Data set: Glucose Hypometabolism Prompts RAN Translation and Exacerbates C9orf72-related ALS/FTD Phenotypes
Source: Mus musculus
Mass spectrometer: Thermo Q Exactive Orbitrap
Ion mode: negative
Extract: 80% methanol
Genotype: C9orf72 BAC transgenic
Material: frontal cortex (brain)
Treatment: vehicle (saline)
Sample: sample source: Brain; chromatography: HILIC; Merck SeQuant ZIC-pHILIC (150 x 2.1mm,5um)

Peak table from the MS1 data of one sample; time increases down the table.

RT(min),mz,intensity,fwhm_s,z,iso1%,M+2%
7.75,372.970,2.4e4,31,-,-,-
7.75,334.027,1.5e4,8,-,-,-
7.77,170.833,7.4e4,13,-,-,-
7.77,202.026,4.3e4,86,-,-,-
7.77,463.012,4.0e4,71,-,-,-
7.77,172.830,3.6e4,12,-,-,-
7.77,199.038,3.4e4,9,-,-,-
7.77,390.981,2.5e4,37,-,-,-
7.77,163.025,2.5e4,10,-,-,-
7.77,112.922,2.1e4,15,-,-,-
7.77,345.015,2.1e4,46,-,-,-
7.77,138.031,2.0e4,146,-,-,-
7.77,262.955,2.0e4,41,-,-,-
7.77,140.973,1.8e4,126,-,-,-
7.77,160.907,1.6e4,15,-,-,-
7.77,300.009,1.6e4,37,-,-,-
7.77,116.043,1.3e4,44,-,-,-
7.79,223.020,1.5e5,138,-,-,-
7.79,286.912,3.9e4,21,-,-,-
7.79,352.104,3.6e4,53,-,-,-
7.79,161.009,3.5e4,49,-,-,-
7.79,141.023,3.3e4,153,-,-,-
7.79,174.829,1.5e4,12,-,-,-
7.81,292.946,2.9e4,25,-,-,-
7.81,148.033,2.6e4,74,-,-,-
7.81,209.934,2.5e4,20,-,-,-
7.81,143.991,2.4e4,46,-,-,-
7.81,217.083,1.9e4,8,-,-,-
7.81,119.001,1.8e4,8,-,-,-
7.81,283.068,1.7e4,8,-,-,-
7.81,119.070,1.5e4,11,-,-,-
7.81,396.983,1.5e4,16,-,-,-
7.81,418.902,1.4e4,12,-,-,-
7.83,246.981,5.5e4,54,-,-,-
7.83,128.072,4.6e4,10,-,-,-
7.83,336.898,3.9e4,35,-,-,-
7.83,146.082,3.9e4,13,-,-,-
7.83,274.112,3.4e4,6,-,-,-
7.83,141.011,3.2e4,51,-,-,-
7.83,233.077,3.0e4,9,-,-,-
